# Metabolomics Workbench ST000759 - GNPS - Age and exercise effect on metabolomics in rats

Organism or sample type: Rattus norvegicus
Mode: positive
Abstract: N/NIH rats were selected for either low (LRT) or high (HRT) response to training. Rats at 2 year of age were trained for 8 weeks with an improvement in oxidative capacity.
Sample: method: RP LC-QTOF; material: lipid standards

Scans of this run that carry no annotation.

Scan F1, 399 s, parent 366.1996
(84.083, 1)
(88.114, 30)
(100.112, 2)
(149.019, 5)
(201.045, 13)
(239.156, 3)
(279.093, 100)
(279.174, 2)
(324.195, 1)
(366.202, 23)

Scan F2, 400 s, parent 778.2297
(207.028, 5)
(223.058, 6)
(266.997, 8)
(281.057, 6)
(297.075, 7)
(341.019, 12)
(355.068, 18)
(371.097, 30)
(429.076, 14)
(429.093, 16)
(445.111, 9)
(519.134, 9)
(593.546, 9)
(778.226, 100)

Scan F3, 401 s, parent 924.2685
(223.064, 2)
(266.999, 4)
(281.051, 8)
(297.081, 2)
(341.017, 11)
(355.070, 31)
(371.101, 28)
(415.038, 2)
(429.088, 25)
(445.119, 18)
(503.107, 4)
(519.138, 4)
(889.230, 16)
(924.266, 100)

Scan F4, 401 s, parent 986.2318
(281.049, 6)
(341.015, 8)
(355.069, 12)
(357.069, 6)
(371.091, 3)
(429.090, 7)
(430.097, 3)
(431.093, 3)
(447.114, 3)
(491.048, 4)
(581.103, 4)
(951.182, 13)
(951.212, 5)
(986.234, 100)

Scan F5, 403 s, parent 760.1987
(73.048, 1)
(207.031, 3)
(223.063, 7)
(266.998, 10)
(281.051, 12)
(297.083, 3)
(341.018, 14)
(355.070, 55)
(371.101, 59)
(373.077, 2)
(429.088, 21)
(445.120, 22)
(447.097, 1)
(760.199, 100)

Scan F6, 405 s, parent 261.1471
(88.121, 9)
(98.974, 100)
(99.978, 18)
(101.955, 37)
(141.048, 55)
(159.033, 12)
(159.967, 12)
(201.017, 39)

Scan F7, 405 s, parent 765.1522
(283.041, 2)
(355.065, 2)
(356.069, 2)
(357.066, 4)
(358.075, 3)
(359.066, 3)
(372.104, 2)
(373.101, 4)
(374.100, 4)
(375.096, 3)
(432.079, 2)
(579.534, 10)
(580.539, 31)
(765.161, 100)

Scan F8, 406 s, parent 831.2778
(88.077, 1)
(88.113, 30)
(89.082, 4)
(89.116, 5)
(413.261, 13)
(483.360, 11)
(484.377, 9)
(628.260, 5)
(744.486, 2)
(795.387, 6)
(795.405, 7)
(831.277, 100)

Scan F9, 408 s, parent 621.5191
(59.064, 13)
(307.136, 2)
(492.295, 2)
(522.496, 7)
(526.211, 6)
(526.231, 4)
(534.346, 2)
(538.256, 4)
(556.267, 12)
(561.451, 2)
(586.310, 3)
(604.353, 2)
(604.417, 7)
(621.516, 100)

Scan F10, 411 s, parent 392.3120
(57.073, 2)
(71.087, 3)
(113.133, 2)
(114.136, 1)
(121.029, 2)
(149.023, 100)
(150.026, 50)
(167.034, 12)
(168.037, 6)
(261.149, 1)
(262.151, 2)
(271.940, 1)
(279.159, 3)
(280.162, 7)

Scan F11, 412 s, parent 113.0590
(67.059, 20)
(71.014, 18)
(85.063, 11)
(113.062, 100)

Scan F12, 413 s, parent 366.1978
(88.114, 28)
(173.053, 1)
(180.072, 1)
(196.107, 1)
(201.049, 11)
(279.094, 100)
(279.170, 3)
(282.182, 1)
(283.136, 2)
(283.184, 2)
(324.188, 1)
(347.929, 1)
(349.299, 1)
(366.199, 30)

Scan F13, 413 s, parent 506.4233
(81.070, 6)
(88.114, 69)
(102.126, 5)
(116.110, 5)
(116.142, 26)
(149.027, 3)
(386.024, 5)
(471.234, 9)
(506.428, 100)

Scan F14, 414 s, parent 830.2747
(88.112, 14)
(355.074, 9)
(726.073, 10)
(743.463, 7)
(768.011, 7)
(769.122, 14)
(770.152, 14)
(770.468, 10)
(795.219, 10)
(830.264, 100)

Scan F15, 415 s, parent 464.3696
(74.098, 66)
(88.114, 5)
(102.130, 4)
(149.016, 4)
(171.141, 2)
(207.029, 3)
(341.017, 4)
(343.011, 3)
(404.131, 3)
(429.089, 10)
(431.099, 16)
(447.115, 2)
(447.404, 4)
(464.373, 100)

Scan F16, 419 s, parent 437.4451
(88.113, 60)
(149.023, 62)
(150.027, 27)
(167.035, 8)
(168.034, 10)
(256.963, 12)
(262.155, 10)
(350.345, 20)
(377.215, 13)
(391.284, 14)
(392.289, 100)
(420.267, 12)
(420.322, 8)
(437.447, 60)

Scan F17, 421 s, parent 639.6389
(88.113, 36)
(252.267, 1)
(264.268, 7)
(282.279, 1)
(516.514, 2)
(534.523, 18)
(552.535, 8)
(639.639, 100)

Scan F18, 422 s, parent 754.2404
(147.064, 2)
(221.082, 4)
(267.000, 4)
(267.013, 2)
(281.047, 7)
(281.057, 2)
(326.963, 4)
(355.064, 33)
(400.977, 5)
(574.511, 9)
(577.116, 4)
(579.519, 5)
(694.435, 2)
(754.237, 100)

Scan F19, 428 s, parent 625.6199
(74.099, 13)
(88.110, 2)
(252.272, 2)
(264.267, 27)
(270.268, 2)
(282.275, 5)
(516.488, 2)
(534.521, 74)
(552.530, 20)
(552.548, 4)
(608.396, 3)
(625.622, 100)

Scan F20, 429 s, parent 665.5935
(114.069, 54)
(264.269, 34)
(349.215, 63)
(478.369, 11)
(504.504, 15)
(534.523, 68)
(557.425, 16)
(578.389, 17)
(587.453, 100)
(630.522, 17)
(630.543, 22)
(647.441, 18)
(648.542, 9)
(665.594, 78)

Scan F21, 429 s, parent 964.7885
(413.266, 19)
(574.516, 100)
(964.792, 46)

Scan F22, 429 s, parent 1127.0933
(574.516, 100)
(575.520, 99)

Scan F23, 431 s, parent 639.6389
(88.113, 39)
(252.267, 1)
(264.271, 7)
(282.278, 2)
(516.520, 1)
(532.873, 1)
(534.522, 21)
(552.534, 6)
(621.367, 1)
(639.639, 100)

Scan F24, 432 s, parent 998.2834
(223.063, 3)
(266.999, 5)
(281.051, 13)
(297.083, 3)
(341.018, 14)
(355.070, 34)
(371.101, 39)
(415.036, 3)
(429.088, 31)
(445.120, 27)
(503.107, 17)
(519.139, 6)
(963.249, 24)
(998.284, 100)

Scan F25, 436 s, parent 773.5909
(146.980, 2)
(184.073, 18)
(383.195, 2)
(579.522, 7)
(601.510, 10)
(725.503, 10)
(725.536, 5)
(760.188, 1)
(762.599, 100)
(763.608, 1)
(773.581, 25)

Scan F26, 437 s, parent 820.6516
(184.073, 11)
(580.537, 2)
(721.551, 1)
(760.504, 2)
(762.598, 100)
(820.651, 21)

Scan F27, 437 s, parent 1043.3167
(59.062, 7)
(355.069, 2)
(357.056, 1)
(429.088, 1)
(430.089, 5)
(687.239, 1)
(763.593, 2)
(785.566, 6)
(1043.307, 100)

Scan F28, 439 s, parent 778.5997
(59.063, 1)
(327.295, 1)
(371.309, 1)
(461.288, 2)
(473.326, 6)
(579.532, 53)
(580.517, 1)
(580.556, 1)
(700.405, 1)
(720.549, 34)
(743.619, 6)
(769.589, 1)
(772.601, 1)
(778.605, 100)

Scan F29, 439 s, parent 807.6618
(88.116, 2)
(327.282, 2)
(414.262, 2)
(417.207, 1)
(579.533, 100)
(580.538, 2)
(624.561, 3)
(720.550, 71)
(748.560, 2)
(762.613, 1)
(807.658, 63)

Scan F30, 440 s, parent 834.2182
(207.032, 1)
(223.064, 4)
(266.998, 6)
(281.052, 9)
(297.083, 3)
(341.018, 12)
(355.070, 35)
(371.101, 42)
(429.088, 19)
(445.120, 25)
(447.099, 2)
(503.110, 1)
(519.134, 1)
(834.217, 100)
